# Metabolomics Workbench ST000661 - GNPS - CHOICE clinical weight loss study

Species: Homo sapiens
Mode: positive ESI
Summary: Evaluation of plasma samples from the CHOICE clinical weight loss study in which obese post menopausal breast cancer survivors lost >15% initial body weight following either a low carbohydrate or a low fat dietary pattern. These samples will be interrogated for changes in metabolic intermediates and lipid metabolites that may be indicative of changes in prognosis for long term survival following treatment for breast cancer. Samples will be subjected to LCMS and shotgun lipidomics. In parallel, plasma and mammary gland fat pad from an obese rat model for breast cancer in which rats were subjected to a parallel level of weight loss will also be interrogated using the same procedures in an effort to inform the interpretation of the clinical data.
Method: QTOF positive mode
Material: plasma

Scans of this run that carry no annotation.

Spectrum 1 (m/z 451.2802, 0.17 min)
strong (>30%): 390.9725
medium (5-30%): 59.0645 195.0382 214.9544 256.9688 306.8786 408.9724 451.2768
weak (<5%): 262.8485 304.8658 330.8784

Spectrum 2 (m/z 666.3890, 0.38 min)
strong (>30%): 315.0972 315.1335 316.0999 316.1364 333.1077 334.1109 444.1479 512.2000 529.2036 530.2089 588.2155 630.2265 648.2367 666.3894
medium (5-30%): 188.0699 189.0740 233.0919 234.0949 426.1371 443.1440 461.1526 462.1583 468.2094 511.1952 548.2190 570.2037 606.2249 649.2442 649.3630
weak (<5%): 205.0975 291.0979 292.1018 425.1334 494.1896 528.2005 587.2110

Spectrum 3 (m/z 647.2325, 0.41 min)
strong (>30%): 303.0400 319.0133 483.0189
medium (5-30%): 136.9401 138.9384 218.9434 284.9706 292.8765 300.9442 302.9439 318.9203 384.9479 448.9784 464.9598 466.9503 467.0446 482.9204 546.9476 548.7833 548.9478 564.9252 629.2247
weak (<5%): 114.8939 202.9671 220.9386 270.8280 286.9718 294.8747 316.9182 352.9524 368.9188 392.9129 450.8159 468.1806 474.9477 548.9001

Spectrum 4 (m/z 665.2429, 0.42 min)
strong (>30%): 319.0108 321.0139 485.0142 500.9953 647.2303 665.2390
medium (5-30%): 112.8959 136.9433 138.9373 218.9405 220.9408 222.9848 233.0961 286.8062 289.0541 302.9402 303.0368 315.0957 315.1381 318.9176 332.8918 333.1095 386.9708 443.1390 466.9422 482.9263 484.9287 485.0306 529.1985 566.7445 566.9393 567.0087 582.9930 583.1008 587.2096 629.2243

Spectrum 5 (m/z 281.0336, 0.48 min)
strong (>30%): 281.0344
medium (5-30%): 136.9771 138.9751
weak (<5%): 94.9321 167.0841 182.9635

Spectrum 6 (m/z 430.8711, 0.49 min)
strong (>30%): 136.9404 234.9160 332.8951
medium (5-30%): 430.8740

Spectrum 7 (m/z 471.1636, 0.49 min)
strong (>30%): 471.1617
medium (5-30%): 176.8757 274.9107
weak (<5%): 94.9299 94.9420 136.9404 160.9004 218.9436 234.9112 266.1198 274.8963 275.0378 291.0756 305.0316 332.8996 429.1557 452.9763

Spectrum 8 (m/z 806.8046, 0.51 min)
strong (>30%): 176.8754 283.0480 716.9413 718.9030
medium (5-30%): 184.0657

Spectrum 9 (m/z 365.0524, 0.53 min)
strong (>30%): 283.0500
medium (5-30%): 267.0791 365.0514

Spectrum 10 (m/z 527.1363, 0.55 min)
strong (>30%): 283.0502 527.1295
medium (5-30%): 406.9704 466.9688
weak (<5%): 486.2043

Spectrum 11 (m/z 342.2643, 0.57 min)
strong (>30%): 342.2628
medium (5-30%): 85.0310 283.1909
weak (<5%): 57.0372 60.0848 144.1008 161.1311 163.1464 181.1544 201.0572 216.0650 281.1443 283.2153 289.2039 301.0494 307.1897 307.2206 319.0960

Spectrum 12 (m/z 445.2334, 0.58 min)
strong (>30%): 59.0650 377.2645
medium (5-30%): 59.0724 251.0955 251.1288 254.9783

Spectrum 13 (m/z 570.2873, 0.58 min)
strong (>30%): 195.0357 570.2868
medium (5-30%): 116.9685

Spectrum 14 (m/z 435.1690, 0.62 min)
strong (>30%): 183.0419 229.0022 435.1684
medium (5-30%): 117.0099 147.0208 159.0222 165.0302 376.2592 379.1078
weak (<5%): 83.0509 129.0139 198.9903 210.9906 228.2828 417.1542 417.1707

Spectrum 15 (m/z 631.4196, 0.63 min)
strong (>30%): 167.0850 256.1684 631.4198
weak (<5%): 152.0624 165.0701

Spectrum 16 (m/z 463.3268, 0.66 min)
strong (>30%): 293.1914 376.2595 463.3272
medium (5-30%): 195.0369 209.1305 218.1209 275.1688 292.2028 302.1823 403.0843 421.9211 427.3137
weak (<5%): 177.0331 341.3141

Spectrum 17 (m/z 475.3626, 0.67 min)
strong (>30%): 376.2586 475.3647
medium (5-30%): 59.0622 100.1136 415.2065 433.2217
weak (<5%): 473.8594

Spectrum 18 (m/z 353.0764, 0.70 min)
strong (>30%): 353.0789
medium (5-30%): 148.8893 232.9822 291.0354 293.0055
weak (<5%): 78.9487 146.8764 158.9343 171.0872 172.9276 190.9018 195.0354 232.9219 247.0355 250.9903 263.0350 265.0429 270.1053 293.2144 294.0036 309.0345 311.0159

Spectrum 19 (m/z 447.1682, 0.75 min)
strong (>30%): 331.1291 387.1949 391.1084 429.0086 447.1703
medium (5-30%): 147.1149 165.0275 195.0344 227.0584 253.0885 297.1203 308.9744 335.0478 353.1895 368.9908 391.1412 405.9413 405.9674
weak (<5%): 212.0350 253.1116 324.9968 346.0264 429.1190 429.8923

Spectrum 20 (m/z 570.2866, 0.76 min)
strong (>30%): 195.0362 570.2864
medium (5-30%): 116.9687

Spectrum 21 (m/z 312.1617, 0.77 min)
strong (>30%): 118.0872 141.0693 169.0638 227.0697 312.1600
medium (5-30%): 112.0774 115.0568 131.0478 151.1022 161.0587 197.0613 199.0744
weak (<5%): 103.0536 164.1084

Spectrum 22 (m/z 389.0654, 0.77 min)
strong (>30%): 116.9689 195.0361
medium (5-30%): 134.9796 371.0543

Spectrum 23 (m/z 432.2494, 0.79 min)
strong (>30%): 238.0892 331.1301 387.1941 390.9751 432.2498
medium (5-30%): 116.9670 119.0856 135.9817 175.0157 195.0396 196.0367 237.0815 275.0746 281.1411 331.1509 391.1651 396.2941 415.2140
weak (<5%): 98.9811 116.9765 172.9757 209.9585

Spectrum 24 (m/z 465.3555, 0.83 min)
strong (>30%): 448.2088
medium (5-30%): 195.0381 354.1902 354.2080 429.3360 447.3525 465.3513
weak (<5%): 165.0263 166.0374 331.2544 333.2419 392.1483 405.2807 448.1630

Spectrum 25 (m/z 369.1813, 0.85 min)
strong (>30%): 313.1191 369.1829
medium (5-30%): 83.0525 175.0168 257.0543
weak (<5%): 121.0753 185.1306 195.0494 227.0438 257.0718

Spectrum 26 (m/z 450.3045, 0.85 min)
strong (>30%): 208.9495 393.0919 394.0905 409.1750 432.8924 450.3006
medium (5-30%): 98.9862 210.9479 210.9641 320.9290 322.9074 338.0352 390.9720 409.2021 433.1494
weak (<5%): 246.1710 338.0113

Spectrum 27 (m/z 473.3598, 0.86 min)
strong (>30%): 195.0356 409.1747 473.3575
medium (5-30%): 59.0750 116.9699 161.1334 237.0816 249.1864 279.0950 330.1694 331.1270 387.1990
weak (<5%): 59.0642 109.0994 373.1846

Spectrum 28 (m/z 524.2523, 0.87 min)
strong (>30%): 451.1640
medium (5-30%): 331.1305 377.0907 387.1933 395.1018 433.1517 507.2269 524.2529

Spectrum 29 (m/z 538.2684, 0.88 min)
strong (>30%): 451.1601 493.2168 538.2665
medium (5-30%): 195.0366 331.1334 377.0966 387.1859 387.2014 395.0998 433.1546
weak (<5%): 339.0455 369.1822 479.0977

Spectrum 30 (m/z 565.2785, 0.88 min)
strong (>30%): 195.0361 371.0546 565.2786
medium (5-30%): 59.0647 116.9697 310.9972 329.0073 509.2175
weak (<5%): 268.9486

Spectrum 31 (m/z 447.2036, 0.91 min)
strong (>30%): 447.2057
medium (5-30%): 59.0647 165.0314 297.1296 353.1799 353.2044 365.1392 365.1594 391.1380 405.9456 429.0234 429.3562
weak (<5%): 116.9672 369.0026 391.1497

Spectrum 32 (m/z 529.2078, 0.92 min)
strong (>30%): 473.1452 529.2071
medium (5-30%): 409.1769

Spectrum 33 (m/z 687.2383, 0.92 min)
strong (>30%): 195.0356 687.2374
medium (5-30%): 116.9675
weak (<5%): 152.9895 493.2148 493.2360 571.1031

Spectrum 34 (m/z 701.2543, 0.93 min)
strong (>30%): 195.0353 701.2553
medium (5-30%): 116.9685 451.1640 645.1902
weak (<5%): 699.0206

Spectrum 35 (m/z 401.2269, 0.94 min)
strong (>30%): 59.0637 195.0354 341.1017 356.1738
medium (5-30%): 72.0968 109.1005 131.9975 177.9998 289.0602 289.0817 356.1545

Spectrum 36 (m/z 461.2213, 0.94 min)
strong (>30%): 165.0294 353.1882 461.2215
medium (5-30%): 195.0334 338.9701

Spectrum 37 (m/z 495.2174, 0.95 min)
strong (>30%): 195.0401 453.1786 495.2132
medium (5-30%): 256.9791 331.1505 333.1699 374.9335 391.0082 395.0982 396.1068 397.1069 435.1641 452.1654 453.1534
weak (<5%): 165.0283 332.9652 397.1210 416.9570

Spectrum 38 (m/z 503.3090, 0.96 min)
strong (>30%): 165.0282 195.0348 217.0965 447.1703
medium (5-30%): 116.9696 241.0602 263.1380 353.1842 353.1924 441.3062
weak (<5%): 135.1172 253.0999

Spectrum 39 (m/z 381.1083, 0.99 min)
strong (>30%): 195.0365 381.1054
medium (5-30%): 154.9338
weak (<5%): 260.9812

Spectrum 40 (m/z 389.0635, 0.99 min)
strong (>30%): 116.9690 195.0361
medium (5-30%): 134.9793 371.0534 389.0640
